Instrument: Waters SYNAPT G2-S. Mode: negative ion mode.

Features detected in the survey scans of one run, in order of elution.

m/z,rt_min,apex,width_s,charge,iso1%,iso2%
127.077,3.60,2.8e2,5,-,-,-
145.930,3.60,2.3e2,10,-,-,-
248.900,3.60,2.2e2,16,-,-,-
253.050,3.60,2.1e2,21,-,-,-
113.024,3.62,1.2e3,5,-,-,-
413.143,3.62,1.1e3,4,-,-,-
489.064,3.62,1.0e3,5,-,-,-
362.163,3.62,5.7e2,12,-,-,-
273.170,3.62,5.6e2,7,-,-,-
315.145,3.62,2.8e2,7,-,-,-
399.123,3.62,2.7e2,9,-,-,-
383.169,3.63,2.5e3,6,-,-,-
359.133,3.63,1.5e3,4,-,-,-
377.143,3.63,1.3e3,7,1,32,-
218.085,3.63,1.1e3,3,-,-,-
371.169,3.63,8.5e2,4,-,-,-
177.096,3.63,6.3e2,4,-,-,-
149.061,3.63,4.5e2,4,-,-,-
172.076,3.63,4.2e2,17,-,-,-
103.004,3.63,2.7e2,4,-,-,-
283.263,3.63,2.4e2,18,-,-,-
285.007,3.63,2.2e2,33,-,-,-
338.162,3.63,2.0e2,7,-,-,-
239.128,3.65,2.3e3,5,-,-,-
193.035,3.65,1.0e3,6,-,-,-
324.156,3.65,8.1e2,3,-,-,-
252.033,3.65,7.2e2,17,-,-,-
459.088,3.65,4.2e2,9,-,-,-
461.068,3.65,3.7e2,11,-,-,-
280.118,3.65,3.5e2,5,-,-,-
343.137,3.65,3.3e2,9,-,-,-
479.106,3.65,3.2e2,22,-,-,-
219.999,3.65,2.4e2,22,-,-,-
275.022,3.65,2.3e2,22,-,-,-
202.932,3.65,2.2e2,9,-,-,-
245.093,3.67,1.2e3,5,-,-,-
304.046,3.67,8.9e2,6,-,-,-
252.085,3.67,8.2e2,12,-,-,-
171.139,3.67,7.4e2,5,-,-,-
180.912,3.67,5.8e2,20,-,-,-
215.129,3.67,5.0e2,5,-,-,-
366.018,3.67,5.0e2,9,-,-,-
415.194,3.67,4.6e2,16,-,-,-
330.100,3.67,2.9e2,12,-,-,-
425.133,3.67,2.7e2,7,-,-,-
199.097,3.67,2.6e2,12,-,-,-
449.106,3.70,2.5e3,5,-,-,-
345.154,3.70,1.7e3,5,-,-,-
336.071,3.70,1.0e3,7,-,-,-
273.076,3.70,7.6e2,8,-,-,-
137.024,3.70,3.3e2,10,-,-,-
388.010,3.70,2.9e2,5,-,-,-
422.146,3.70,2.6e2,7,-,-,-
569.050,3.70,2.5e2,5,-,-,-
325.037,3.70,2.4e2,8,-,-,-
286.037,3.70,2.0e2,17,-,-,-
439.098,3.71,1.9e3,3,-,-,-
445.075,3.71,1.8e3,6,-,-,-
175.098,3.71,1.8e3,4,-,-,-
537.063,3.71,1.5e3,6,-,-,-
227.165,3.71,1.5e3,5,-,-,-
348.145,3.71,4.8e2,9,-,-,-
297.170,3.71,4.5e2,5,-,-,-
517.085,3.71,3.3e2,5,-,-,-
241.107,3.71,3.2e2,5,-,-,-
627.135,3.71,2.7e2,14,-,-,-
295.046,3.71,2.4e2,7,-,-,-
435.220,3.73,8.1e2,6,-,-,-
270.061,3.73,5.0e2,17,-,-,-
337.997,3.73,3.5e2,17,-,-,-
273.039,3.73,3.5e2,6,-,-,-
313.162,3.73,2.1e2,17,-,-,-
399.163,3.75,7.9e2,5,-,-,-
502.012,3.75,6.1e2,7,-,-,-
267.123,3.75,5.2e2,5,-,-,-
431.188,3.75,5.1e2,18,-,-,-
439.156,3.75,4.4e2,3,-,-,-
132.049,3.75,3.6e2,6,-,-,-
301.166,3.75,2.4e2,7,-,-,-
289.165,3.76,3.3e3,4,-,-,-
107.050,3.76,1.7e3,20,1,9,-
445.101,3.76,1.4e3,6,-,-,-
319.138,3.76,7.2e2,3,-,-,-
286.987,3.76,6.2e2,5,-,-,-
311.147,3.76,5.8e2,5,-,-,-
331.138,3.76,5.5e2,3,-,-,-
145.014,3.76,4.9e2,9,-,-,-
260.987,3.76,3.4e2,7,-,-,-
243.125,3.76,3.0e2,6,-,-,-
290.107,3.76,2.1e2,14,-,-,-
545.051,3.78,3.3e3,5,-,-,-
355.101,3.78,3.2e3,4,-,-,-
409.138,3.78,2.8e3,4,-,-,-
462.049,3.78,2.6e3,4,1,43,-
551.068,3.78,2.3e3,5,1,21,-
879.207,3.78,2.0e3,4,1,53,-
365.016,3.78,1.7e3,34,-,-,-
381.011,3.78,1.6e3,10,1,9,-
344.115,3.78,1.5e3,6,-,-,-
667.120,3.78,1.4e3,4,-,-,-
